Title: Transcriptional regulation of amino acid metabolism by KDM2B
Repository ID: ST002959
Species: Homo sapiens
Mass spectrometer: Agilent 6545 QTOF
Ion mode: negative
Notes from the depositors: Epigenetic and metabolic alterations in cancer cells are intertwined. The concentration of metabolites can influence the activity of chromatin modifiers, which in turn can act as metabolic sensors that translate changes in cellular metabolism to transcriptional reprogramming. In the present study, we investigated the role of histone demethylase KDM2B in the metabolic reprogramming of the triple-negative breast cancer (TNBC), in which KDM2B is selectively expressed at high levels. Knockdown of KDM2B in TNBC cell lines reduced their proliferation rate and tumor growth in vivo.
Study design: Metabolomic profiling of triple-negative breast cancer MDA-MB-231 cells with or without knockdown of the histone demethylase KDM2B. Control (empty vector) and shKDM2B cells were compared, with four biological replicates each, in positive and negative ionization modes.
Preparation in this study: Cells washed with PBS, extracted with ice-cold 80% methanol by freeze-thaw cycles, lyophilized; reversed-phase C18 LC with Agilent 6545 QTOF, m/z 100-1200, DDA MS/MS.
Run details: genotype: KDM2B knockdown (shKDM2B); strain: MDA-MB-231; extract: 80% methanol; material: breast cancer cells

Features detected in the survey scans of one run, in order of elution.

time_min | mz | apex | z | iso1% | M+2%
2.24 | 261.0277 | 9.7e4 | - | - | -
2.24 | 325.0651 | 5.3e4 | - | - | -
2.24 | 163.0047 | 4.6e4 | - | - | -
2.25 | 285.0730 | 4.1e4 | - | - | -
2.26 | 118.0496 | 1.0e5 | - | - | -
2.26 | 206.0474 | 4.5e4 | - | - | -
2.27 | 178.0167 | 9.7e4 | - | - | -
2.27 | 167.0450 | 4.4e4 | - | - | -
2.27 | 219.0310 | 3.9e4 | - | - | -
2.27 | 403.1291 | 3.3e4 | 1 | 20 | -
2.28 | 205.8390 | 7.4e4 | - | - | -
2.28 | 207.8360 | 7.1e4 | - | - | -
2.28 | 193.8146 | 5.6e4 | - | - | -
2.28 | 231.1348 | 3.7e4 | 1 | 14 | -
2.29 | 132.9450 | 1.3e5 | - | - | -
2.29 | 201.8014 | 1.2e5 | - | - | -
2.29 | 174.0082 | 5.9e4 | - | - | -
2.29 | 235.9260 | 5.0e4 | - | - | -
2.29 | 213.8884 | 4.9e4 | - | - | -
2.29 | 221.8510 | 3.8e4 | - | - | -
2.29 | 223.8483 | 3.6e4 | - | - | -
2.30 | 198.9356 | 6.2e4 | - | - | -
2.30 | 139.0059 | 5.7e4 | - | - | -
2.31 | 189.0205 | 1.5e5 | - | - | -
2.31 | 400.0331 | 3.7e4 | - | - | -
2.32 | 418.0710 | 5.9e4 | 1 | 13 | -
2.32 | 410.0610 | 3.5e4 | 1 | 17 | -
2.34 | 336.0874 | 3.0e5 | 1 | 13 | 4
2.34 | 795.1798 | 7.2e4 | 1 | 32 | 17
2.34 | 229.0823 | 6.9e4 | 1 | 10 | -
2.36 | 257.0781 | 2.7e5 | - | - | -
2.36 | 386.0957 | 2.1e5 | 2 | 31 | -
2.36 | 513.0978 | 1.9e5 | 1 | 18 | 8
2.36 | 198.0739 | 1.8e5 | 1 | 8 | -
2.36 | 98.9476 | 9.2e4 | - | - | -
2.36 | 218.0303 | 5.6e4 | - | - | -
2.36 | 166.0267 | 5.3e4 | - | - | -
2.36 | 203.0337 | 5.3e4 | - | - | -
2.36 | 248.0234 | 5.1e4 | - | - | -
2.36 | 265.9887 | 3.7e4 | - | - | -
2.37 | 161.0252 | 1.6e5 | - | - | -
2.37 | 258.1458 | 1.2e5 | 1 | 14 | -
2.37 | 276.0174 | 7.6e4 | 1 | 14 | -
2.37 | 120.0143 | 4.6e4 | - | - | -
2.37 | 219.0269 | 4.6e4 | - | - | -
2.37 | 284.0254 | 4.5e4 | - | - | -
2.37 | 689.9969 | 3.9e4 | 1 | 30 | -
2.38 | 174.0445 | 8.3e4 | - | - | -
2.38 | 198.9172 | 4.9e4 | - | - | -
2.38 | 180.9721 | 4.5e4 | - | - | -
2.38 | 260.0455 | 4.2e4 | - | - | -
2.38 | 290.9293 | 4.1e4 | - | - | -
2.38 | 245.1141 | 2.8e5 | 1 | 10 | -
2.38 | 231.0983 | 9.5e4 | 1 | 12 | -
2.38 | 112.0390 | 7.6e4 | - | - | -
2.38 | 161.9889 | 3.7e4 | - | - | -
2.38 | 292.9258 | 3.3e4 | - | - | -
2.40 | 190.0170 | 3.0e5 | - | - | -
2.42 | 309.1093 | 1.9e5 | 1 | 14 | -
2.42 | 235.0715 | 7.5e4 | - | - | -
2.44 | 174.0083 | 5.5e4 | - | - | -
2.44 | 348.0875 | 3.3e4 | 1 | 13 | -
2.45 | 441.0740 | 1.4e5 | - | - | -
2.45 | 451.1024 | 1.4e5 | 1 | 18 | -
2.45 | 481.0917 | 7.7e4 | 1 | 13 | -
2.45 | 198.9357 | 6.2e4 | - | - | -
2.45 | 443.0705 | 4.4e4 | 1 | 18 | -
2.46 | 399.1090 | 1.1e5 | 1 | 12 | -
2.46 | 201.8015 | 6.3e4 | - | - | -
2.46 | 205.8391 | 4.4e4 | - | - | -
2.47 | 131.0336 | 4.5e4 | - | - | -
2.48 | 236.0784 | 5.1e4 | - | - | -
2.48 | 262.1294 | 3.6e4 | - | - | -
2.50 | 161.0252 | 1.7e5 | - | - | -
2.50 | 144.0338 | 1.0e5 | - | - | -
2.50 | 207.0313 | 9.6e4 | - | - | -
2.50 | 162.9854 | 7.9e4 | - | - | -
2.50 | 292.0432 | 7.6e4 | - | - | -
2.51 | 276.0172 | 9.1e4 | 1 | 13 | -
2.51 | 689.9970 | 4.3e4 | 1 | 24 | -
2.51 | 265.9886 | 4.0e4 | - | - | -
2.52 | 231.1349 | 3.1e5 | 1 | 11 | -
2.52 | 198.0738 | 1.9e5 | - | - | -
2.52 | 162.0759 | 1.1e5 | - | - | -
2.52 | 174.0445 | 9.3e4 | - | - | -
2.52 | 219.0269 | 8.6e4 | - | - | -
2.52 | 172.0606 | 7.6e4 | - | - | -
2.52 | 173.0448 | 6.8e4 | - | - | -
2.52 | 160.0970 | 6.3e4 | - | - | -
2.52 | 203.0337 | 6.2e4 | - | - | -
2.52 | 188.0449 | 6.2e4 | - | - | -
2.52 | 295.0423 | 5.4e4 | - | - | -
2.52 | 217.0345 | 5.3e4 | - | - | -
2.52 | 260.0456 | 5.1e4 | - | - | -
2.52 | 123.0087 | 4.7e4 | - | - | -
2.52 | 120.0143 | 4.4e4 | - | - | -
2.52 | 202.0376 | 4.2e4 | - | - | -
2.52 | 290.9293 | 3.3e4 | - | - | -
2.53 | 190.9975 | 2.4e5 | - | - | -
2.53 | 190.0009 | 1.9e5 | - | - | -
2.53 | 200.0557 | 1.5e5 | - | - | -
2.53 | 147.0096 | 1.3e5 | - | - | -
2.53 | 284.0251 | 5.0e4 | - | - | -
2.53 | 433.1944 | 4.2e4 | 1 | 23 | -
2.54 | 199.0717 | 9.2e4 | - | - | -
2.56 | 251.1038 | 5.2e4 | - | - | -
2.57 | 196.0722 | 2.5e5 | - | - | -
2.57 | 453.0763 | 1.1e5 | 1 | 12 | 9
2.60 | 360.1418 | 5.8e4 | 1 | 18 | -
2.62 | 173.0059 | 6.6e4 | - | - | -
2.63 | 305.0453 | 1.7e5 | - | - | -
2.63 | 188.0244 | 3.4e4 | - | - | -
2.64 | 237.0878 | 3.4e4 | - | - | -
2.65 | 252.0875 | 5.6e4 | 1 | 17 | -
2.65 | 133.0494 | 2.3e5 | - | - | -
2.68 | 332.1470 | 4.4e4 | 1 | 18 | -
2.68 | 213.8885 | 4.0e4 | - | - | -
2.69 | 293.0816 | 1.4e5 | 1 | 10 | 5
2.69 | 277.0859 | 8.7e4 | 1 | 12 | -
2.69 | 207.8361 | 7.9e4 | - | - | -
2.70 | 364.1191 | 1.1e5 | 1 | 12 | -
2.71 | 173.0448 | 5.4e4 | - | - | -
2.71 | 273.0725 | 5.2e4 | 1 | 15 | -
2.72 | 227.0667 | 4.3e4 | - | - | -
2.73 | 330.1138 | 3.5e4 | - | - | -
2.74 | 337.0450 | 1.5e5 | 1 | 12 | -
2.74 | 178.9995 | 1.2e5 | - | - | -
2.75 | 286.0506 | 2.3e5 | - | - | -
2.75 | 317.0985 | 4.1e4 | 1 | 14 | -
2.76 | 436.0563 | 4.0e4 | 1 | 20 | 30
2.76 | 476.0772 | 3.6e4 | - | - | -
2.77 | 400.0792 | 2.0e5 | 1 | 15 | -
2.77 | 415.2308 | 6.2e4 | 1 | 16 | -
2.77 | 482.1457 | 4.1e4 | 1 | 14 | -
2.78 | 259.1302 | 2.4e5 | 1 | 15 | -
2.79 | 479.0922 | 1.1e5 | 1 | 22 | 10
2.82 | 235.0720 | 7.5e4 | - | - | -
2.83 | 359.1569 | 4.2e4 | - | - | -
2.83 | 226.8840 | 3.8e4 | - | - | -
2.84 | 102.0182 | 1.2e5 | - | - | -
2.85 | 129.0545 | 1.0e5 | - | - | -
2.86 | 164.9263 | 8.5e4 | - | - | -
2.86 | 174.0445 | 6.4e4 | - | - | -
2.87 | 201.1235 | 1.7e5 | - | - | -
2.87 | 328.1174 | 1.2e5 | 1 | 13 | -
2.88 | 219.0769 | 2.2e5 | 1 | 11 | -
2.88 | 202.1077 | 9.3e4 | - | - | -
2.88 | 360.1273 | 3.3e4 | - | - | -
2.92 | 322.0538 | 1.5e5 | 1 | 13 | 9
2.93 | 175.0408 | 2.7e5 | - | - | -
2.93 | 144.0654 | 2.6e5 | - | - | -
2.93 | 116.9271 | 1.2e5 | - | - | -
2.93 | 286.8875 | 4.0e4 | - | - | -
2.94 | 322.8650 | 6.3e4 | 1 | 9 | 94
2.95 | 164.0177 | 4.0e4 | - | - | -
2.96 | 247.0390 | 8.1e4 | - | - | -
2.96 | 88.0025 | 5.4e4 | - | - | -
2.97 | 430.1048 | 3.3e4 | - | - | -
2.98 | 571.1312 | 2.4e5 | 1 | 23 | 28
2.98 | 365.0500 | 2.2e5 | 1 | 11 | -
2.98 | 330.0694 | 8.8e4 | 1 | 14 | -
2.98 | 557.1367 | 8.7e4 | 1 | 21 | -
2.98 | 298.0698 | 4.6e4 | - | - | -
2.99 | 129.0181 | 2.4e5 | - | - | -
2.99 | 343.0894 | 2.0e5 | 1 | 10 | -
2.99 | 302.0657 | 1.8e5 | - | - | -
2.99 | 325.0318 | 1.8e5 | 1 | 9 | 33
2.99 | 313.0791 | 1.5e5 | 1 | 10 | -
2.99 | 550.1649 | 8.3e4 | 1 | 24 | -
2.99 | 397.0318 | 4.8e4 | 1 | 12 | -
2.99 | 534.1697 | 4.3e4 | - | - | -
2.99 | 351.0353 | 4.1e4 | - | - | -
2.99 | 479.0921 | 3.4e4 | 1 | 20 | -
3.00 | 318.0608 | 2.6e5 | 1 | 11 | 30
3.00 | 586.1415 | 6.4e4 | 1 | 30 | 30
3.00 | 580.0311 | 4.4e4 | - | - | -
3.00 | 358.1000 | 3.4e4 | - | - | -
3.01 | 328.0894 | 9.7e4 | 1 | 13 | -
3.01 | 350.0717 | 4.4e4 | - | - | -
3.02 | 360.0721 | 2.0e5 | 1 | 14 | -
3.02 | 117.0179 | 1.2e5 | - | - | -
3.04 | 376.0666 | 4.5e4 | - | - | -
3.05 | 664.1192 | 1.2e5 | 1 | 28 | 6
3.05 | 249.0548 | 4.8e4 | - | - | -
3.06 | 187.1080 | 6.6e4 | - | - | -
3.06 | 245.1142 | 6.0e4 | 1 | 13 | -
3.06 | 249.9923 | 3.5e4 | - | - | -
3.07 | 114.0546 | 1.1e5 | - | - | -
3.07 | 352.8748 | 5.3e4 | 1 | 9 | 97
3.07 | 260.0207 | 3.9e4 | - | - | -
3.10 | 160.0430 | 5.9e4 | - | - | -
3.11 | 176.0362 | 2.5e5 | - | - | -
3.11 | 294.1099 | 3.8e4 | - | - | -
3.12 | 193.8146 | 6.3e4 | - | - | -
3.12 | 486.2690 | 3.5e4 | 1 | 24 | -
3.13 | 360.0868 | 2.4e5 | 1 | 15 | 5
3.13 | 311.0380 | 4.3e4 | - | - | -
3.13 | 540.1508 | 3.3e4 | 1 | 21 | -
3.15 | 251.1039 | 8.2e4 | - | - | -
3.15 | 479.0926 | 6.1e4 | 1 | 17 | -
3.15 | 222.0434 | 4.4e4 | - | - | -
3.15 | 489.1834 | 4.0e4 | 1 | 16 | -
3.15 | 235.9260 | 7.7e4 | - | - | -
3.15 | 115.9193 | 4.4e4 | - | - | -
3.17 | 116.9272 | 1.6e5 | - | - | -
3.17 | 201.8015 | 1.2e5 | - | - | -
3.19 | 418.0926 | 4.4e4 | 1 | 16 | -
3.20 | 332.1470 | 3.7e4 | 1 | 21 | -
3.21 | 205.8391 | 8.3e4 | - | - | -
3.21 | 127.0388 | 3.6e4 | - | - | -
3.23 | 467.0912 | 1.8e5 | 1 | 13 | 8
3.23 | 142.0497 | 1.7e5 | - | - | -
3.24 | 164.9264 | 1.0e5 | - | - | -
3.24 | 190.0010 | 9.9e4 | - | - | -
3.24 | 130.0497 | 6.5e4 | - | - | -
3.24 | 396.0543 | 5.0e4 | 1 | 15 | -
3.25 | 308.1256 | 2.6e5 | 1 | 15 | -
3.25 | 328.0457 | 2.0e5 | 1 | 9 | -
3.26 | 202.0711 | 9.9e4 | - | - | -
3.26 | 180.8987 | 4.1e4 | - | - | -
3.27 | 187.1081 | 2.1e5 | - | - | -
3.27 | 497.1030 | 1.7e5 | 1 | 19 | 8
3.27 | 200.0557 | 7.7e4 | - | - | -
3.27 | 306.0763 | 4.0e4 | - | - | -
3.27 | 452.1676 | 3.9e4 | 1 | 24 | -
3.28 | 477.1664 | 3.8e4 | 1 | 25 | -
3.30 | 326.1357 | 5.0e4 | 1 | 18 | -
3.31 | 579.0285 | 2.3e5 | - | - | -
3.32 | 360.1419 | 4.2e4 | - | - | -
3.33 | 117.0179 | 1.3e5 | - | - | -
3.35 | 216.0869 | 1.8e5 | - | - | -
3.35 | 281.1147 | 3.3e4 | 1 | 15 | -
3.36 | 251.1039 | 1.1e5 | - | - | -
3.37 | 370.0694 | 3.4e4 | - | - | -
3.38 | 373.1731 | 3.8e4 | 1 | 17 | -
3.39 | 160.8407 | 8.0e4 | - | - | -
3.39 | 202.1078 | 6.3e4 | - | - | -
3.39 | 180.0657 | 5.1e4 | - | - | -
3.39 | 593.1346 | 4.0e4 | 1 | 29 | -
3.41 | 222.0401 | 1.4e5 | - | - | -
3.42 | 295.0941 | 2.2e5 | 1 | 14 | -
3.42 | 231.0442 | 9.4e4 | 1 | 11 | -
3.42 | 215.1394 | 7.5e4 | - | - | -
3.43 | 316.1513 | 1.4e5 | 1 | 10 | -
3.43 | 220.0281 | 9.6e4 | - | - | -
3.44 | 309.1093 | 1.6e5 | 1 | 14 | -
3.46 | 477.1662 | 3.7e4 | 1 | 16 | -
3.47 | 183.0267 | 3.6e4 | - | - | -
3.49 | 205.0349 | 7.4e4 | - | - | -
3.50 | 479.0921 | 1.2e5 | 1 | 21 | 6
3.50 | 283.0762 | 4.3e4 | - | - | -
3.52 | 349.0271 | 5.2e4 | - | - | -
3.53 | 365.1359 | 4.0e4 | 1 | 24 | -
3.54 | 292.1309 | 1.8e5 | 1 | 20 | -
3.54 | 625.1600 | 6.6e4 | 1 | 28 | 9
3.54 | 405.1088 | 3.6e4 | - | - | -
3.56 | 571.1312 | 1.2e5 | 1 | 21 | -
3.56 | 179.8408 | 3.5e4 | - | - | -
3.58 | 221.8511 | 7.8e4 | - | - | -
3.59 | 392.1139 | 4.5e4 | 1 | 17 | -
3.59 | 643.1177 | 3.5e4 | 1 | 23 | 18
3.60 | 223.8484 | 8.0e4 | - | - | -
3.60 | 177.8438 | 3.9e4 | - | - | -
3.61 | 265.1195 | 1.2e5 | 1 | 16 | -
3.61 | 399.2000 | 3.7e4 | 1 | 21 | -
3.62 | 462.0673 | 4.0e4 | 1 | 20 | -
3.63 | 283.0686 | 9.0e4 | - | - | -
3.65 | 279.0986 | 2.7e5 | 1 | 13 | -
3.65 | 342.0355 | 9.9e4 | 1 | 15 | 36
3.65 | 330.1309 | 5.6e4 | 1 | 12 | -
3.65 | 322.0538 | 4.1e4 | - | - | -
3.65 | 373.1730 | 3.9e4 | - | - | -
3.65 | 497.1033 | 6.1e4 | 1 | 21 | -
3.68 | 258.1459 | 1.4e5 | 1 | 13 | -
3.68 | 231.0442 | 6.3e4 | 1 | 14 | -
3.68 | 360.1418 | 1.4e5 | 1 | 14 | -
3.68 | 438.1518 | 1.1e5 | 1 | 21 | 3
3.68 | 287.0341 | 9.5e4 | - | - | -
3.68 | 185.0561 | 4.5e4 | - | - | -
3.70 | 190.0170 | 2.2e5 | - | - | -
3.70 | 417.1091 | 8.0e4 | 1 | 17 | -
3.70 | 114.0546 | 7.2e4 | - | - | -
3.71 | 165.0205 | 1.1e5 | - | - | -
3.71 | 112.0390 | 7.1e4 | - | - | -
3.71 | 354.8716 | 3.6e4 | - | - | -
3.73 | 202.1078 | 6.7e4 | - | - | -
3.73 | 283.0686 | 4.7e4 | - | - | -
3.73 | 229.8817 | 3.8e4 | - | - | -
3.74 | 162.8380 | 8.2e4 | - | - | -
3.75 | 190.9277 | 1.2e5 | - | - | -
3.77 | 376.1185 | 1.2e5 | 1 | 16 | -
3.77 | 233.0964 | 1.1e5 | - | - | -
3.77 | 358.1261 | 8.2e4 | 1 | 15 | -
3.77 | 140.9926 | 4.5e4 | - | - | -
3.77 | 476.1461 | 3.5e4 | 1 | 22 | -
3.78 | 209.0034 | 3.3e4 | - | - | -
3.79 | 126.9999 | 3.6e4 | - | - | -
3.80 | 245.1142 | 1.7e5 | 1 | 10 | -
3.80 | 481.1081 | 1.3e5 | 1 | 21 | 7
3.80 | 193.0157 | 6.9e4 | - | - | -
3.80 | 360.0869 | 4.3e4 | 1 | 18 | -
3.82 | 378.0981 | 1.9e5 | 1 | 14 | 5
3.82 | 374.1574 | 5.0e4 | 1 | 23 | -
3.83 | 117.0542 | 2.6e5 | - | - | -
3.83 | 248.0328 | 3.4e4 | - | - | -
3.83 | 259.0487 | 3.4e4 | - | - | -
3.84 | 219.0269 | 3.1e5 | 1 | 12 | 12
3.84 | 190.9975 | 1.9e5 | - | - | -
3.84 | 217.0345 | 1.8e5 | - | - | -
3.84 | 294.0298 | 1.8e5 | 1 | 13 | -
3.84 | 147.0288 | 1.6e5 | - | - | -
3.84 | 161.0253 | 1.6e5 | - | - | -
3.84 | 180.0656 | 1.4e5 | - | - | -
3.84 | 214.0716 | 1.4e5 | - | - | -
3.84 | 144.0338 | 1.2e5 | - | - | -
3.84 | 263.0342 | 9.6e4 | 1 | 26 | 23
3.84 | 222.0300 | 9.0e4 | - | - | -
3.84 | 492.2468 | 7.4e4 | 1 | 26 | -
3.84 | 429.0762 | 7.1e4 | 1 | 27 | 16
3.84 | 234.0255 | 7.1e4 | - | - | -
3.84 | 203.0337 | 6.9e4 | - | - | -
3.84 | 188.0213 | 6.8e4 | - | - | -
3.84 | 351.1333 | 6.6e4 | 1 | 17 | -
3.84 | 329.1502 | 6.1e4 | 1 | 24 | -
3.84 | 318.0097 | 6.1e4 | - | - | -
3.84 | 210.0765 | 6.0e4 | - | - | -
3.84 | 196.0605 | 5.6e4 | - | - | -
3.84 | 200.0477 | 5.5e4 | - | - | -
3.84 | 413.1041 | 4.9e4 | 1 | 22 | -
3.84 | 216.0379 | 4.5e4 | - | - | -
3.84 | 284.0012 | 4.4e4 | - | - | -
3.84 | 212.0923 | 3.9e4 | - | - | -
3.84 | 231.0869 | 3.7e4 | - | - | -
3.84 | 260.0456 | 3.4e4 | - | - | -
3.84 | 437.0836 | 3.4e4 | 1 | 26 | -
3.84 | 149.0059 | 3.4e4 | - | - | -
3.85 | 100.0073 | 1.3e5 | - | - | -
3.85 | 146.0255 | 1.2e5 | - | - | -
3.85 | 291.1023 | 1.1e5 | 1 | 13 | 6
3.85 | 235.0220 | 5.3e4 | - | - | -
3.85 | 202.0375 | 4.5e4 | - | - | -
3.85 | 135.0094 | 4.5e4 | - | - | -
3.85 | 316.1513 | 4.0e4 | 1 | 16 | -
3.85 | 160.0289 | 4.0e4 | - | - | -
3.85 | 224.0271 | 3.4e4 | - | - | -
3.85 | 299.9729 | 3.4e4 | - | - | -
3.86 | 302.1354 | 6.9e4 | 1 | 15 | -
3.86 | 209.0277 | 4.9e4 | - | - | -
3.86 | 241.0105 | 3.9e4 | - | - | -
3.86 | 289.0582 | 9.4e4 | - | - | -
3.86 | 310.0018 | 8.2e4 | 1 | 15 | -
3.86 | 174.0082 | 7.2e4 | - | - | -
3.86 | 244.1298 | 7.0e4 | - | - | -
3.86 | 271.0477 | 5.1e4 | - | - | -
3.86 | 328.1160 | 3.4e4 | - | - | -
3.90 | 489.1295 | 1.8e5 | 1 | 16 | 3
3.92 | 235.0720 | 2.3e5 | - | - | -
3.92 | 201.1236 | 3.4e4 | - | - | -
3.93 | 330.1675 | 5.2e4 | 1 | 17 | -
3.93 | 258.1459 | 3.9e4 | - | - | -
3.94 | 265.0827 | 3.2e5 | 1 | 12 | -
3.95 | 201.8015 | 7.9e4 | - | - | -
3.98 | 207.8361 | 5.1e4 | - | - | -
3.99 | 247.1119 | 1.5e5 | - | - | -
3.99 | 263.1073 | 7.0e4 | - | - | -
4.03 | 198.9358 | 1.3e5 | - | - | -
4.04 | 205.8391 | 4.8e4 | - | - | -
4.05 | 287.0883 | 3.2e5 | 1 | 11 | -
4.05 | 241.0824 | 1.1e5 | 1 | 11 | -
4.05 | 219.0769 | 8.0e4 | - | - | -
4.06 | 277.0597 | 8.7e4 | - | - | -
4.06 | 253.0962 | 4.0e4 | - | - | -
4.07 | 470.2259 | 4.1e4 | 1 | 31 | -
4.09 | 330.1677 | 1.1e5 | 1 | 13 | -
4.10 | 280.1072 | 7.8e4 | - | - | -
4.11 | 293.1149 | 1.7e5 | 1 | 16 | -
4.11 | 231.1350 | 3.9e4 | - | - | -
4.12 | 374.1572 | 8.3e4 | 1 | 19 | -
4.13 | 541.1612 | 8.5e4 | 1 | 25 | -
4.13 | 306.0763 | 5.2e4 | - | - | -
4.14 | 143.0701 | 2.2e5 | - | - | -
4.14 | 216.9807 | 1.1e5 | - | - | -
4.14 | 187.0601 | 6.3e4 | - | - | -
4.15 | 259.1302 | 1.1e5 | - | - | -
4.15 | 362.1011 | 9.5e4 | 1 | 17 | 28
4.15 | 236.0926 | 7.9e4 | - | - | -
4.15 | 332.0925 | 4.2e4 | - | - | -
4.16 | 276.1455 | 1.3e5 | 1 | 11 | -
4.17 | 147.0096 | 1.2e5 | - | - | -
4.17 | 232.0282 | 5.9e4 | - | - | -
4.17 | 188.0920 | 4.1e4 | - | - | -
4.19 | 230.0125 | 1.5e5 | - | - | -
4.19 | 178.9995 | 5.6e4 | - | - | -
4.20 | 437.1683 | 2.5e5 | 1 | 24 | 4
4.22 | 258.1459 | 2.9e5 | 1 | 10 | -
4.22 | 309.1094 | 6.4e4 | 1 | 15 | -
4.22 | 294.0848 | 4.2e4 | - | - | -
4.23 | 180.0325 | 1.2e5 | - | - | -
4.24 | 346.1620 | 5.8e4 | 1 | 18 | -
4.25 | 245.1143 | 2.5e5 | 1 | 12 | -
